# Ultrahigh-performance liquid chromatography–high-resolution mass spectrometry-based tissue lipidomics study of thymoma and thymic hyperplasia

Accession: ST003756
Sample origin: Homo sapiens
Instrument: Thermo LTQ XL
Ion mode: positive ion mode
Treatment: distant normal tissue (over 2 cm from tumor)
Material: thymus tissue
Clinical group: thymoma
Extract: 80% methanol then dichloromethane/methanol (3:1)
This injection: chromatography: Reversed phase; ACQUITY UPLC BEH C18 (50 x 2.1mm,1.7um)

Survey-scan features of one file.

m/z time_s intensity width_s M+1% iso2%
1003.834 921 3.1e3 23 - -
930.739 922 1.6e4 8 74 -
930.816 922 1.5e4 9 58 -
597.599 922 1.3e4 59 - -
931.734 922 1.0e4 8 - -
958.766 922 9.2e3 5 62 -
992.847 922 6.6e3 8 - -
1020.875 922 5.9e3 10 46 -
959.844 922 5.3e3 5 - -
586.539 922 5.0e3 39 - -
894.722 922 4.9e3 12 - -
900.764 922 4.3e3 25 - -
898.750 922 3.3e3 8 - -
1196.923 922 3.3e3 7 - -
860.732 923 2.5e4 14 54 -
203.052 923 7.0e3 9 - -
668.653 923 6.5e3 37 - -
681.684 923 5.8e3 7 - -
733.833 923 5.2e3 7 - -
971.806 923 3.9e3 7 - -
918.798 924 1.5e4 5 - -
196.766 924 1.2e4 11 - -
919.736 924 1.0e4 14 - -
936.823 924 6.9e3 13 - -
722.626 924 5.3e3 17 - -
661.641 924 3.5e3 6 - -
639.573 924 3.1e3 28 - -
647.556 925 1.4e4 10 - -
869.719 925 9.3e3 11 68 -
760.643 925 8.8e3 31 - -
732.829 925 6.7e3 9 - -
965.803 925 6.4e3 15 - -
835.719 925 6.2e3 13 - -
695.537 925 5.6e3 10 - -
716.588 925 5.5e3 23 - -
866.742 925 5.5e3 8 - -
429.237 925 5.4e3 13 - -
963.777 925 4.8e3 10 - -
123.091 925 4.2e3 82 - -
750.659 925 3.9e3 7 - -
988.851 925 3.2e3 5 - -
670.632 926 2.5e4 9 40 -
895.740 926 1.2e4 10 - -
912.791 926 6.1e3 6 - -
776.268 926 5.3e3 8 - -
774.658 926 5.0e3 14 - -
915.756 926 4.4e3 13 - -
970.840 926 4.1e3 9 - -
629.552 926 3.8e3 10 - -
894.777 926 3.8e3 9 - -
984.819 927 3.7e4 15 66 -
101.644 927 2.4e4 11 - -
891.703 927 1.6e4 12 - -
892.759 927 1.5e4 10 60 -
920.790 927 1.2e4 10 - -
101.755 927 9.1e3 8 - -
1044.841 927 5.6e3 38 - -
668.617 927 5.2e3 16 - -
607.563 927 4.8e3 7 - -
961.742 927 4.5e3 13 63 -
970.803 927 4.2e3 13 - -
746.627 927 3.8e3 6 - -
702.573 927 3.5e3 5 - -
684.612 928 3.5e4 13 44 10
648.560 928 5.9e3 12 - -
267.982 928 4.5e3 55 - -
687.553 928 3.6e3 6 - -
826.712 928 3.5e3 7 - -
666.637 928 3.2e3 10 - -
896.737 929 6.8e3 7 - -
198.655 929 6.8e3 15 - -
923.726 929 3.8e3 7 - -
917.718 930 1.9e4 12 55 -
679.705 930 9.8e3 5 40 -
265.195 930 4.4e3 68 - -
619.524 930 3.6e3 15 - -
634.647 931 3.9e4 6 35 11
918.773 931 2.3e4 12 59 -
946.805 931 2.3e4 10 53 -
874.321 931 1.6e4 9 62 44
969.828 931 7.4e3 12 - -
907.678 931 6.5e3 10 50 -
1011.839 931 5.8e3 11 - -
608.632 931 5.6e3 4 - -
261.065 931 3.2e3 9 - -
710.627 932 2.9e4 10 45 -
738.658 932 2.2e4 7 49 -
982.804 932 2.1e4 16 64 -
101.420 932 1.8e4 11 - -
104.534 932 1.7e4 9 - -
1177.810 932 1.5e4 9 72 26
715.585 932 1.4e4 28 - -
892.706 932 9.1e3 11 - -
175.163 932 6.4e3 26 - -
158.117 932 5.8e3 91 - -
933.693 932 5.5e3 11 - -
902.779 932 5.2e3 40 - -
729.601 932 4.2e3 32 58 -
669.657 932 4.0e3 12 - -
236.113 932 3.6e3 6 - -
464.372 932 3.3e3 28 - -
883.775 932 3.1e3 7 - -
139.122 932 3.1e3 16 - -
994.824 933 6.7e3 12 66 -
101.531 933 5.8e3 6 - -
205.074 933 4.0e3 15 - -
114.054 933 4.0e3 14 - -
838.747 933 3.8e3 7 - -
160.133 933 3.6e3 8 - -
907.257 933 3.2e3 8 - -
736.643 934 4.3e4 7 36 -
764.674 934 2.7e4 8 53 -
978.830 934 1.8e4 12 59 -
925.786 934 5.0e3 12 - -
981.275 935 1.3e4 6 80 -
966.811 935 1.2e4 16 - -
854.743 935 6.8e3 19 - -
1010.835 935 6.4e3 24 - -
374.362 935 4.8e3 80 - -
701.583 935 4.4e3 6 - -
676.658 935 4.1e3 8 - -
1009.822 935 3.4e3 6 - -
980.274 936 1.1e4 7 - -
952.810 936 9.4e3 8 42 -
744.652 937 6.8e4 12 38 9
843.729 937 4.8e4 8 47 14
788.674 937 2.1e4 12 54 -
695.700 937 2.0e4 7 59 -
196.759 937 1.3e4 10 - -
817.707 937 8.7e3 17 - -
934.852 937 6.8e3 13 55 -
721.575 937 4.0e3 10 - -
911.800 937 3.7e3 8 - -
927.703 938 2.8e4 10 71 17
732.614 938 7.1e3 11 - -
188.128 938 4.7e3 19 - -
832.701 938 3.9e3 10 - -
935.735 938 3.6e3 16 - -
100.866 939 6.1e4 9 - -
103.980 939 4.0e4 9 - -
100.978 939 1.3e4 6 - -
632.631 939 8.3e3 6 - -
885.713 939 7.7e3 11 78 -
134.986 939 5.3e3 12 - -
618.088 939 4.3e3 22 - -
672.624 939 4.2e3 8 - -
103.757 940 6.3e4 10 - -
106.871 940 4.1e4 9 - -
989.853 940 1.1e4 10 38 -
796.700 940 9.4e3 14 58 -
198.649 940 8.5e3 11 - -
830.662 940 7.6e3 7 69 -
837.735 940 6.9e3 22 - -
429.231 940 5.4e3 33 - -
699.630 940 5.2e3 12 - -
980.836 940 4.4e3 13 - -
965.762 940 4.1e3 22 - -
146.081 940 4.1e3 62 - -
906.260 940 4.0e3 7 - -
720.684 940 3.3e3 7 - -
846.715 940 3.3e3 8 - -
953.717 940 3.2e4 11 57 24
836.731 940 7.8e3 41 - -
318.300 940 7.1e3 17 - -
824.731 940 6.8e3 19 54 -
166.086 940 6.0e3 80 - -
698.627 940 5.9e3 23 - -
963.760 940 5.2e3 12 - -
874.748 940 5.1e3 49 - -
810.716 940 4.0e3 21 - -
903.782 940 4.0e3 31 - -
866.767 940 3.2e3 12 - -
746.628 940 3.2e3 13 - -
814.689 941 1.9e4 6 - -
920.814 941 1.2e4 12 24 -
842.721 941 7.7e3 6 - -
900.765 941 4.6e3 22 - -
840.689 941 4.1e3 10 - -
663.450 941 3.9e3 9 - -
733.619 941 3.5e3 9 - -
986.834 942 3.5e4 16 59 -
864.763 942 2.0e4 34 - -
932.838 942 1.0e4 11 49 -
791.694 942 8.9e3 16 - -
855.741 942 6.8e3 22 - -
960.871 942 6.4e3 10 - -
378.999 942 4.7e3 45 - -
947.834 942 3.7e3 10 - -
370.294 942 3.6e3 29 - -
762.658 943 2.1e4 17 59 -
974.834 943 8.4e3 11 - -
928.793 943 5.2e3 16 59 -
265.195 943 4.7e3 13 - -
712.679 943 4.0e3 8 - -
241.442 943 3.5e3 21 - -
760.861 944 7.2e3 11 77 -
894.799 944 4.4e3 9 - -
965.753 944 4.0e3 12 - -
429.226 944 4.0e3 7 - -
101.868 945 2.2e4 12 - -
